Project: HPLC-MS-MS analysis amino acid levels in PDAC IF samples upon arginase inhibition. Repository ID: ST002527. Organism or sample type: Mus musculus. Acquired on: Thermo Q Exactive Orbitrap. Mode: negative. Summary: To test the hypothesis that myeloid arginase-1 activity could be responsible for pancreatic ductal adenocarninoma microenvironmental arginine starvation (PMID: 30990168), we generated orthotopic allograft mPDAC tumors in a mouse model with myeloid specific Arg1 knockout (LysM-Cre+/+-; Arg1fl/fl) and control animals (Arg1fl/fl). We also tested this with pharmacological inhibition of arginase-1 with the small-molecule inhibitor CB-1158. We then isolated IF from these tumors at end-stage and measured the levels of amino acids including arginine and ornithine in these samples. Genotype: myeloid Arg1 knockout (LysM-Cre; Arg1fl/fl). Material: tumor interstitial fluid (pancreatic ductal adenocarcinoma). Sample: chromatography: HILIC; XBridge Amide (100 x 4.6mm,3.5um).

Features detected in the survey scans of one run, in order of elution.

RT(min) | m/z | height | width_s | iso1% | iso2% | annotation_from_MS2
0.03 | 88.041 | 9.0e5 | 7 | - | - |
0.06 | 65.014 | 2.5e6 | 13 | - | - |
0.09 | 88.041 | 9.8e5 | 9 | - | - |
0.11 | 61.018 | 1.9e6 | 13 | - | - |
0.11 | 146.966 | 1.2e6 | 11 | - | - |
0.14 | 61.988 | 2.2e6 | 14 | - | - |
0.14 | 160.842 | 1.0e6 | 4 | - | - |
0.24 | 89.025 | 6.3e6 | 17 | - | - |
0.27 | 134.895 | 1.7e6 | 23 | - | - |
0.29 | 89.025 | 6.1e6 | 6 | - | - |
0.29 | 60.017 | 2.6e6 | 6 | - | - |
0.42 | 60.017 | 2.7e6 | 17 | - | - |
0.42 | 88.041 | 1.0e6 | 22 | - | - |
0.45 | 65.015 | 2.5e6 | 6 | - | - |
0.52 | 89.025 | 6.2e6 | 8 | - | - |
0.52 | 134.895 | 1.3e6 | 37 | - | - |
0.52 | 116.072 | 1.2e6 | 31 | - | - | C5H10NO2-
0.55 | 130.087 | 1.9e6 | 51 | - | - |
0.68 | 89.025 | 6.3e6 | 20 | - | - |
0.70 | 65.014 | 2.6e6 | 11 | - | - |
0.86 | 61.988 | 7.9e5 | 17 | - | - |
0.91 | 89.025 | 6.3e6 | 9 | - | - |
0.91 | 116.072 | 1.2e6 | 6 | - | - | C5H10NO2-
0.91 | 155.002 | 1.1e6 | 29 | - | - |
0.93 | 60.017 | 2.5e6 | 11 | 2 | - |
1.01 | 116.072 | 1.2e6 | 22 | - | - | C5H10NO2-
1.04 | 61.018 | 2.1e6 | 45 | - | - |
1.06 | 89.025 | 6.2e6 | 11 | - | - |
1.06 | 60.017 | 2.7e6 | 23 | 2 | - |
1.14 | 61.988 | 7.6e5 | 15 | - | - |
1.16 | 65.015 | 2.4e6 | 11 | - | - |
1.16 | 155.002 | 1.1e6 | 28 | - | - |
1.29 | 60.017 | 2.5e6 | 6 | - | - |
1.34 | 88.041 | 1.0e6 | 49 | - | - |
1.42 | 61.018 | 1.9e6 | 8 | - | - |
1.42 | 88.041 | 9.3e5 | 8 | - | - |
1.45 | 116.072 | 1.2e6 | 42 | - | - | C5H10NO2-
1.47 | 89.025 | 6.2e6 | 15 | - | - |
1.55 | 65.014 | 2.2e6 | 9 | - | - |
1.55 | 61.018 | 2.0e6 | 9 | - | - |
1.58 | 89.025 | 6.2e6 | 8 | - | - |
1.58 | 60.017 | 2.7e6 | 28 | 2 | - |
1.60 | 61.018 | 2.2e6 | 49 | - | - |
1.63 | 130.087 | 1.9e6 | 79 | - | - |
1.68 | 88.041 | 9.2e5 | 8 | - | - |
1.81 | 88.041 | 1.0e6 | 20 | - | - |
1.88 | 141.017 | 1.2e7 | 54 | 4 | 1 |
1.99 | 65.014 | 2.5e6 | 6 | - | - |
2.07 | 89.025 | 5.9e6 | 14 | - | - |
2.09 | 116.072 | 1.1e6 | 12 | - | - | C5H10NO2-
2.09 | 88.041 | 1.0e6 | 20 | - | - |
2.12 | 60.017 | 2.7e6 | 9 | - | - |
2.25 | 156.991 | 6.8e6 | 138 | - | - |
2.27 | 60.017 | 2.6e6 | 25 | - | - |
2.40 | 89.025 | 6.1e6 | 15 | - | - |
2.43 | 88.041 | 1.0e6 | 6 | - | - |
2.45 | 60.017 | 2.6e6 | 14 | - | - |
2.45 | 116.072 | 1.2e6 | 22 | - | - | C5H10NO2-
2.55 | 65.014 | 2.4e6 | 8 | - | - |
2.58 | 89.025 | 5.9e6 | 11 | - | - |
2.58 | 61.988 | 7.6e5 | 20 | - | - |
2.63 | 141.017 | 1.2e7 | 51 | 4 | - |
2.63 | 65.014 | 2.7e6 | 11 | - | - |
2.63 | 60.017 | 2.6e6 | 15 | - | - |
2.63 | 88.041 | 1.0e6 | 11 | - | - |
2.68 | 89.025 | 6.0e6 | 15 | - | - |
2.68 | 65.014 | 2.7e6 | 9 | - | - |
2.73 | 130.087 | 1.8e6 | 26 | - | - |
2.76 | 128.035 | 1.2e6 | 148 | - | - | C5H6NO3-
2.76 | 116.072 | 1.1e6 | 29 | - | - | C5H10NO2-
2.81 | 61.018 | 2.1e6 | 28 | - | - |
2.84 | 89.025 | 5.6e6 | 9 | - | - |
2.84 | 88.041 | 1.0e6 | 6 | - | - |
2.94 | 60.017 | 2.4e6 | 9 | 0 | - |
3.07 | 89.025 | 5.5e6 | 11 | - | - |
3.15 | 141.017 | 1.2e7 | 28 | - | - |
3.15 | 89.025 | 5.8e6 | 11 | - | - |
3.15 | 116.929 | 1.0e6 | 9 | - | - |
3.20 | 88.041 | 9.5e5 | 9 | - | - |
3.28 | 88.041 | 9.3e5 | 6 | - | - |
3.30 | 465.305 | 1.8e6 | 9 | 27 | 3 |
3.30 | 250.145 | 1.2e6 | 9 | 12 | - |
3.33 | 395.245 | 7.7e5 | 18 | 24 | 5 |
3.35 | 421.227 | 2.9e6 | 12 | 21 | 4 |
3.35 | 105.960 | 2.4e6 | 10 | 1 | 5 |
3.35 | 116.072 | 1.1e6 | 20 | - | - |
3.38 | 293.179 | 2.0e6 | 17 | 13 | - |
3.38 | 231.175 | 1.3e6 | 16 | 15 | - |
3.40 | 60.017 | 4.1e6 | 13 | 1 | - |
3.43 | 134.895 | 3.9e6 | 29 | - | - |
3.43 | 136.892 | 1.2e6 | 27 | - | - |
3.45 | 165.041 | 2.2e6 | 18 | - | - |
3.47 | 89.025 | 4.8e6 | 8 | - | - |
3.47 | 61.018 | 2.6e6 | 17 | - | - |
3.50 | 265.148 | 1.3e7 | 16 | 11 | 4 |
3.50 | 339.200 | 8.1e6 | 17 | 19 | 4 |
3.50 | 309.174 | 1.8e6 | 17 | 13 | - |
3.50 | 353.201 | 7.9e5 | 16 | 18 | - |
3.52 | 311.169 | 3.6e7 | 13 | 18 | 4 |
3.52 | 325.185 | 2.3e7 | 15 | 19 | 4 |
3.52 | 60.017 | 5.1e6 | 18 | - | - |
3.52 | 319.232 | 2.2e6 | 13 | 21 | 5 |
3.52 | 313.079 | 1.8e6 | 22 | - | - |
3.52 | 445.354 | 1.0e6 | 11 | 27 | - |
3.54 | 297.153 | 1.6e7 | 11 | 16 | 4 |
3.54 | 305.216 | 9.0e6 | 12 | 16 | 5 |
3.54 | 400.307 | 6.7e6 | 12 | 24 | 4 |
3.54 | 205.160 | 9.7e5 | 25 | 22 | - |
3.54 | 104.333 | 8.3e5 | 10 | - | - |
3.57 | 417.322 | 3.5e8 | 11 | 26 | 4 |
3.57 | 291.200 | 1.7e7 | 12 | 16 | 4 |
3.57 | 415.307 | 7.0e6 | 11 | 22 | 24 |
3.57 | 434.266 | 6.5e6 | 10 | 25 | 4 |
3.57 | 403.307 | 4.0e6 | 11 | 23 | - |
3.57 | 374.245 | 3.8e6 | 10 | 25 | - |
3.57 | 61.988 | 2.0e6 | 10 | - | - |
3.57 | 199.007 | 1.2e6 | 12 | 9 | - |
3.57 | 413.292 | 1.2e6 | 10 | - | - |
3.59 | 389.291 | 1.6e8 | 12 | 23 | 3 |
3.59 | 393.278 | 7.5e7 | 17 | 24 | 32 |
3.59 | 277.184 | 2.6e7 | 12 | 14 | 4 |
3.59 | 431.302 | 7.6e6 | 10 | 25 | - |
3.59 | 410.222 | 3.5e6 | 11 | 23 | 32 |
3.59 | 372.276 | 3.0e6 | 11 | 21 | - |
3.59 | 116.929 | 1.7e6 | 19 | - | - |
3.59 | 359.296 | 1.6e6 | 11 | 31 | - |
3.59 | 363.327 | 1.3e6 | 8 | 20 | - |
3.59 | 391.263 | 1.3e6 | 17 | 25 | - |
3.59 | 365.343 | 1.1e6 | 10 | 29 | - |
3.59 | 375.275 | 1.0e6 | 12 | 24 | - |
3.59 | 335.296 | 9.1e5 | 11 | 31 | - |
3.59 | 283.110 | 8.4e5 | 12 | - | - |
3.61 | 473.218 | 1.5e7 | 12 | 26 | 5 |
3.61 | 407.257 | 5.3e6 | 14 | 22 | 26 |
3.61 | 357.280 | 8.3e5 | 10 | 24 | - |
3.61 | 361.260 | 7.9e5 | 11 | - | - |
3.64 | 239.060 | 2.9e6 | 14 | - | - |
3.66 | 327.233 | 4.2e7 | 11 | 22 | 2 |
3.66 | 331.264 | 2.2e7 | 12 | 22 | 3 |
3.66 | 188.986 | 2.1e7 | 12 | 6 | 3 |
3.66 | 307.264 | 1.1e7 | 12 | 21 | 2 |
3.66 | 329.249 | 8.3e6 | 12 | 23 | - |
3.66 | 449.174 | 5.5e6 | 12 | 26 | 28 |
3.66 | 309.280 | 5.3e6 | 12 | 21 | - |
3.66 | 433.317 | 2.8e6 | 11 | 23 | - |
3.66 | 467.315 | 1.4e6 | 12 | 23 | 24 |
3.68 | 303.233 | 2.1e8 | 12 | 22 | 2 |
3.68 | 283.264 | 7.7e7 | 14 | 18 | 2 |
3.68 | 365.247 | 2.2e7 | 18 | 20 | 32 |
3.68 | 305.249 | 1.9e7 | 12 | 23 | 2 |
3.68 | 409.273 | 3.4e6 | 10 | 21 | 31 |
3.68 | 445.200 | 2.0e6 | 14 | 20 | - |
3.68 | 363.210 | 1.5e6 | 14 | 30 | 36 |
3.68 | 379.226 | 1.1e6 | 15 | 23 | - |
3.68 | 341.269 | 9.4e5 | 12 | - | - |
3.68 | 401.211 | 8.8e5 | 15 | 26 | - |
3.70 | 281.249 | 1.8e8 | 14 | 19 | 1 |
3.70 | 172.991 | 1.9e7 | 11 | 6 | 4 |
3.70 | 421.155 | 6.8e6 | 11 | 23 | 31 |
3.70 | 153.019 | 2.2e6 | 14 | - | - |
3.73 | 279.233 | 2.7e8 | 12 | 20 | - |
3.73 | 89.025 | 6.0e6 | 31 | - | - |
3.73 | 339.210 | 4.5e6 | 12 | 25 | 33 |
3.73 | 301.218 | 2.4e6 | 14 | 18 | 49 |
3.73 | 269.248 | 1.6e6 | 14 | 26 | - |
3.73 | 291.079 | 1.6e6 | 11 | 20 | - |
3.73 | 445.187 | 1.3e6 | 14 | 25 | - |
3.73 | 253.018 | 9.7e5 | 11 | - | - |
3.75 | 255.233 | 3.1e8 | 12 | 18 | 1 |
3.75 | 277.217 | 6.9e6 | 11 | 18 | 25 |
3.75 | 315.254 | 2.8e6 | 11 | 26 | - |
3.75 | 267.233 | 1.7e6 | 11 | 19 | - |
3.75 | 351.221 | 8.1e5 | 11 | - | - |
3.75 | 217.052 | 8.0e5 | 12 | - | - |
3.77 | 315.209 | 1.3e6 | 11 | 23 | 27 |
3.77 | 377.210 | 1.1e6 | 15 | - | - |
3.77 | 337.236 | 9.7e5 | 11 | 23 | - |
3.80 | 253.217 | 3.4e7 | 11 | 16 | 7 |
3.80 | 60.017 | 4.6e6 | 7 | - | - |
3.80 | 347.259 | 3.4e6 | 10 | 24 | - |
3.80 | 241.217 | 2.4e6 | 11 | 16 | - |
3.80 | 128.035 | 1.4e6 | 29 | - | - | C5H6NO3-
3.80 | 353.210 | 1.3e6 | 12 | 25 | - |
3.80 | 267.114 | 1.3e6 | 8 | 16 | - |
3.82 | 251.202 | 3.3e6 | 10 | 18 | - |
3.82 | 130.087 | 2.0e6 | 54 | - | - |
3.82 | 345.244 | 1.5e6 | 10 | 22 | - |
3.82 | 379.205 | 9.2e5 | 7 | 25 | 29 |
3.84 | 227.202 | 1.7e7 | 8 | 14 | - |
3.84 | 225.186 | 8.5e6 | 9 | 12 | - |
3.84 | 343.228 | 6.0e6 | 10 | 22 | - |
3.84 | 249.186 | 5.7e6 | 10 | 17 | - |
3.84 | 355.205 | 3.6e6 | 6 | 22 | 28 |
3.84 | 271.228 | 3.0e6 | 14 | 16 | - |
3.84 | 321.244 | 2.4e6 | 10 | 21 | - |
3.84 | 317.213 | 1.6e6 | 10 | 17 | 10 |
3.84 | 247.170 | 1.4e6 | 9 | 17 | - |
3.84 | 323.259 | 1.0e6 | 10 | 17 | - |
3.84 | 212.002 | 9.7e5 | 10 | 10 | - |
3.86 | 319.228 | 2.6e7 | 10 | 20 | 2 |
3.86 | 60.017 | 5.1e6 | 46 | - | - |
3.86 | 297.243 | 1.9e6 | 14 | 23 | - |
3.89 | 144.046 | 7.4e6 | 12 | 7 | - |
3.89 | 223.170 | 7.0e6 | 12 | 15 | - |
3.91 | 293.212 | 1.9e6 | 12 | 19 | - |
3.91 | 121.029 | 1.8e6 | 7 | 7 | - |
3.91 | 299.259 | 8.4e5 | 13 | 18 | - |
3.94 | 199.170 | 2.9e6 | 12 | 11 | - |
3.96 | 295.228 | 6.9e6 | 10 | 19 | 2 |
3.96 | 401.041 | 1.6e6 | 9 | 14 | - |
3.96 | 305.161 | 1.4e6 | 12 | 14 | - |
3.96 | 400.003 | 1.3e6 | 10 | 14 | 5 |
3.96 | 221.155 | 8.7e5 | 10 | 14 | - |
3.99 | 269.212 | 3.1e6 | 9 | 16 | - |
4.01 | 267.197 | 5.7e6 | 9 | 15 | - |
4.01 | 197.155 | 2.3e6 | 12 | 12 | - |
4.01 | 249.032 | 1.2e6 | 9 | 12 | - |
4.04 | 121.030 | 1.8e6 | 15 | - | - |
4.06 | 89.025 | 5.6e6 | 7 | - | - |
4.06 | 65.014 | 2.5e6 | 57 | - | - |
4.09 | 279.197 | 5.9e6 | 10 | 17 | 2 |
4.09 | 112.986 | 2.9e6 | 12 | 2 | - |
4.09 | 243.197 | 2.7e6 | 9 | 13 | - |
4.09 | 195.139 | 1.4e6 | 10 | 12 | - |
4.11 | 241.181 | 1.4e7 | 9 | 15 | 1 |
4.13 | 128.035 | 1.4e6 | 79 | - | - | C5H6NO3-
4.16 | 239.165 | 2.3e7 | 9 | 15 | 1 |
4.16 | 89.025 | 6.8e6 | 10 | - | - |
4.16 | 207.012 | 1.1e6 | 10 | 9 | - |
4.18 | 126.905 | 2.4e7 | 10 | - | - |
4.23 | 237.150 | 2.2e6 | 7 | 14 | - |
4.23 | 134.895 | 1.6e6 | 6 | - | - |
4.23 | 169.124 | 1.5e6 | 8 | 8 | - |
4.23 | 248.080 | 1.0e6 | 8 | 27 | - |
4.25 | 385.200 | 2.9e7 | 7 | 19 | 3 |
4.25 | 215.165 | 5.2e6 | 7 | 11 | - |
4.25 | 157.123 | 1.6e6 | 8 | 9 | - |
4.28 | 213.150 | 6.5e6 | 9 | 11 | - |
4.28 | 239.033 | 1.7e6 | 13 | 8 | 4 |
4.28 | 165.092 | 1.1e6 | 7 | 10 | - |
4.30 | 351.218 | 2.3e6 | 8 | 20 | 2 |
4.30 | 187.134 | 1.9e6 | 7 | 9 | - |
4.30 | 214.988 | 9.9e5 | 11 | 6 | 29 |
4.37 | 217.003 | 3.0e6 | 22 | - | - |
4.37 | 88.041 | 1.2e6 | 26 | - | - |
4.39 | 89.025 | 1.0e7 | 14 | - | - |
4.39 | 61.988 | 1.7e6 | 6 | - | - |
4.42 | 156.991 | 7.9e6 | 32 | - | - |
4.42 | 116.072 | 1.4e6 | 89 | - | - | C5H10NO2-
4.47 | 130.087 | 2.2e6 | 33 | - | - |
4.49 | 60.017 | 3.6e6 | 17 | - | - |
4.49 | 306.924 | 8.7e5 | 17 | 6 | - |
4.52 | 89.025 | 1.0e7 | 9 | - | - |
4.54 | 60.017 | 3.3e6 | 9 | - | - |
4.56 | 141.017 | 1.4e7 | 55 | - | - |
4.56 | 89.025 | 1.0e7 | 10 | - | - |
4.61 | 65.014 | 2.3e6 | 20 | - | - |
4.66 | 61.988 | 3.7e6 | 9 | - | - |
4.69 | 129.056 | 5.6e6 | 39 | 6 | 1 |
4.71 | 89.025 | 9.3e6 | 9 | - | - |
4.81 | 300.922 | 1.9e6 | 32 | 5 | 1 |
4.83 | 146.966 | 2.4e6 | 22 | - | - |
4.86 | 60.017 | 3.5e6 | 6 | - | - |
4.86 | 136.892 | 8.3e5 | 15 | - | - |
4.88 | 61.988 | 5.9e6 | 28 | - | - |
4.88 | 254.982 | 2.7e6 | 37 | 5 | 4 |
4.93 | 61.018 | 2.4e6 | 45 | - | - |
4.93 | 130.087 | 2.0e6 | 13 | - | - |
4.93 | 116.072 | 1.3e6 | 58 | - | - | C5H10NO2-
4.93 | 88.041 | 1.1e6 | 44 | - | - |
4.98 | 60.017 | 3.2e6 | 6 | - | - |
5.00 | 61.988 | 7.1e6 | 16 | - | - |
5.03 | 65.014 | 2.5e6 | 22 | - | - |
5.03 | 135.012 | 8.3e5 | 31 | - | - |
5.08 | 89.025 | 6.8e6 | 13 | - | - |
5.12 | 65.014 | 2.5e6 | 22 | - | - |
5.12 | 130.087 | 1.8e6 | 22 | - | - |
5.20 | 61.988 | 7.9e6 | 10 | - | - |
5.25 | 61.988 | 9.1e6 | 13 | - | - |
5.25 | 134.895 | 6.4e6 | 19 | - | - |
5.25 | 236.005 | 5.8e6 | 28 | 6 | 2 |
5.25 | 136.892 | 2.1e6 | 28 | - | - |
5.27 | 146.966 | 2.7e6 | 31 | - | - |
5.40 | 60.017 | 3.5e6 | 7 | - | - |
5.40 | 116.973 | 9.9e5 | 9 | - | - |
5.42 | 208.986 | 8.1e6 | 12 | 6 | 33 |
5.42 | 233.030 | 5.4e6 | 19 | 8 | 1 |
5.42 | 129.020 | 3.2e6 | 22 | 5 | 1 |
5.42 | 155.002 | 1.4e6 | 116 | - | - |
5.42 | 239.165 | 1.2e6 | 16 | 15 | - |
5.42 | 116.929 | 1.1e6 | 10 | - | - |
5.44 | 265.075 | 1.3e6 | 7 | 7 | - |
5.44 | 416.022 | 1.1e6 | 62 | 9 | 4 |
5.47 | 213.150 | 3.9e6 | 7 | 11 | - |
5.47 | 215.165 | 2.3e6 | 7 | 11 | - |
5.47 | 248.080 | 1.9e6 | 7 | 25 | - |
5.47 | 303.072 | 1.1e6 | 9 | 12 | - |
5.49 | 129.056 | 4.5e7 | 6 | 6 | - |
5.49 | 385.200 | 2.1e7 | 7 | 18 | 5 |
5.49 | 351.218 | 5.3e6 | 7 | 20 | 2 |
5.49 | 89.025 | 4.6e6 | 6 | - | - |
5.49 | 187.134 | 4.3e6 | 6 | 10 | - |
5.49 | 60.017 | 3.9e6 | 10 | - | - |
5.49 | 188.952 | 9.7e5 | 6 | - | - |
5.49 | 297.134 | 8.4e5 | 6 | 19 | - |
5.49 | 357.156 | 7.8e5 | 6 | 20 | - |
5.56 | 60.017 | 3.4e6 | 8 | - | - |
5.59 | 156.991 | 6.5e6 | 14 | - | - |
5.59 | 285.182 | 3.7e6 | 11 | 14 | 1 |
5.59 | 133.992 | 2.1e6 | 10 | 3 | 4 |
5.61 | 135.012 | 1.9e7 | 10 | 4 | 4 |
5.61 | 261.137 | 5.1e6 | 10 | 11 | 31 |
5.61 | 65.014 | 2.2e6 | 7 | - | - |
5.61 | 309.029 | 1.2e6 | 10 | 9 | 4 |
5.63 | 89.025 | 6.0e6 | 11 | - | - |
5.66 | 88.041 | 1.0e6 | 12 | - | - |
5.68 | 183.066 | 9.7e5 | 14 | 8 | - |
5.71 | 128.035 | 1.3e6 | 23 | - | - | C5H6NO3-
5.73 | 115.040 | 1.0e7 | 14 | 6 | 1 |
5.73 | 242.176 | 2.6e6 | 12 | 12 | - |
5.73 | 289.057 | 2.1e6 | 13 | 10 | 2 |
5.73 | 129.019 | 1.5e6 | 13 | - | - |
5.78 | 135.045 | 5.0e6 | 13 | 8 | - |
5.78 | 374.222 | 2.2e6 | 10 | 17 | 28 |
5.80 | 125.036 | 1.8e7 | 13 | 6 | - |
5.80 | 89.025 | 6.3e6 | 14 | - | - |
5.80 | 188.072 | 1.2e6 | 13 | 11 | - |
5.87 | 159.103 | 2.4e6 | 13 | 8 | - |
5.92 | 129.019 | 2.2e6 | 23 | - | - |
5.92 | 65.014 | 2.2e6 | 7 | - | - |
5.95 | 60.017 | 3.5e6 | 6 | - | - |
5.97 | 155.002 | 9.7e5 | 9 | - | - |
5.99 | 487.306 | 4.5e6 | 12 | 24 | 27 |
5.99 | 80.917 | 9.4e5 | 6 | - | - |
5.99 | 78.919 | 9.2e5 | 6 | - | - |
6.07 | 78.919 | 2.5e6 | 4 | - | - |
6.07 | 65.015 | 2.3e6 | 9 | - | - |
6.12 | 277.060 | 4.2e6 | 12 | 10 | 29 |
6.12 | 121.030 | 2.6e6 | 13 | 8 | - |
6.12 | 65.014 | 2.6e6 | 19 | - | - |
6.12 | 61.018 | 2.5e6 | 53 | - | - |
6.12 | 241.083 | 2.0e6 | 10 | 9 | - |
6.12 | 301.104 | 1.5e6 | 12 | 13 | - |
6.14 | 89.025 | 8.1e6 | 23 | - | - |
6.14 | 60.017 | 3.9e6 | 40 | 1 | - |
6.14 | 112.023 | 2.0e6 | 6 | - | - |
6.16 | 80.917 | 1.1e7 | 6 | - | - |
6.16 | 78.919 | 1.0e7 | 6 | - | - |
6.16 | 321.009 | 3.4e6 | 12 | 9 | 95 |
6.19 | 60.017 | 3.4e6 | 10 | - | - |
6.21 | 111.020 | 7.6e7 | 12 | 4 | - |
6.24 | 80.917 | 1.4e7 | 11 | - | - |
6.24 | 78.919 | 1.4e7 | 11 | - | - |
6.24 | 252.935 | 9.1e6 | 13 | 6 | 100 |
6.24 | 88.041 | 1.1e6 | 32 | - | - |
6.26 | 89.025 | 9.1e6 | 4 | - | - |
6.26 | 131.071 | 1.6e6 | 11 | 6 | - |
6.31 | 465.166 | 1.6e7 | 7 | 17 | 3 |
6.31 | 155.002 | 1.4e6 | 37 | - | - |
6.31 | 116.072 | 1.3e6 | 36 | - | - | C5H10NO2-
6.31 | 134.895 | 1.1e6 | 7 | - | - |
6.31 | 270.946 | 9.2e5 | 13 | 7 | 94 |
6.33 | 369.229 | 8.1e5 | 8 | 22 | - |
6.36 | 306.994 | 1.8e6 | 7 | 8 | 91 |
6.40 | 88.041 | 1.1e6 | 17 | - | - |
6.40 | 227.067 | 8.5e5 | 9 | 9 | - |
6.43 | 263.044 | 3.8e6 | 7 | 8 | 30 |
6.43 | 217.003 | 3.2e6 | 46 | 6 | 1 |
6.43 | 128.035 | 1.4e6 | 29 | - | - | C5H6NO3-
6.45 | 87.009 | 1.6e6 | 4 | - | - |
6.50 | 61.988 | 2.0e6 | 6 | - | - |
6.52 | 117.056 | 1.4e7 | 10 | 5 | - |
6.52 | 131.071 | 2.3e6 | 9 | 5 | - |
6.52 | 291.072 | 1.7e6 | 10 | 11 | - |
6.55 | 178.051 | 2.7e6 | 9 | 8 | - |
6.57 | 87.009 | 4.5e7 | 10 | 3 | 1 |
6.57 | 61.988 | 2.6e6 | 9 | - | - |
6.57 | 128.035 | 1.4e6 | 6 | - | - | C5H6NO3-
6.59 | 261.025 | 1.3e7 | 11 | 9 | 2 |
6.62 | 208.986 | 2.9e7 | 26 | 6 | 33 |
6.62 | 142.999 | 2.2e7 | 19 | 4 | 1 |
6.62 | 279.036 | 8.7e6 | 9 | 9 | 2 |
6.62 | 278.052 | 1.5e6 | 9 | 10 | - |
6.64 | 173.009 | 1.7e7 | 16 | 6 | 1 |
6.64 | 99.009 | 6.4e6 | 16 | 4 | 1 |
6.64 | 111.009 | 3.4e6 | 14 | 5 | - |
6.64 | 191.020 | 2.5e6 | 23 | 5 | - |
6.64 | 130.087 | 2.1e6 | 78 | - | - |
6.64 | 85.030 | 1.6e6 | 16 | 4 | 9 |
6.64 | 236.005 | 8.2e5 | 26 | 8 | - |
6.67 | 226.013 | 6.4e6 | 17 | 6 | 31 |
6.67 | 129.019 | 6.4e6 | 13 | 5 | 1 |
6.67 | 60.017 | 3.8e6 | 10 | 2 | - |
6.67 | 71.014 | 2.1e6 | 7 | - | - |
6.67 | 112.988 | 1.9e6 | 14 | 5 | - |
6.67 | 347.026 | 9.4e5 | 13 | 11 | - |
6.67 | 254.015 | 7.9e5 | 20 | 7 | - |
6.69 | 190.036 | 1.8e6 | 16 | 6 | - |
6.69 | 88.041 | 1.1e6 | 22 | - | - |
6.71 | 89.025 | 1.9e7 | 13 | - | - |
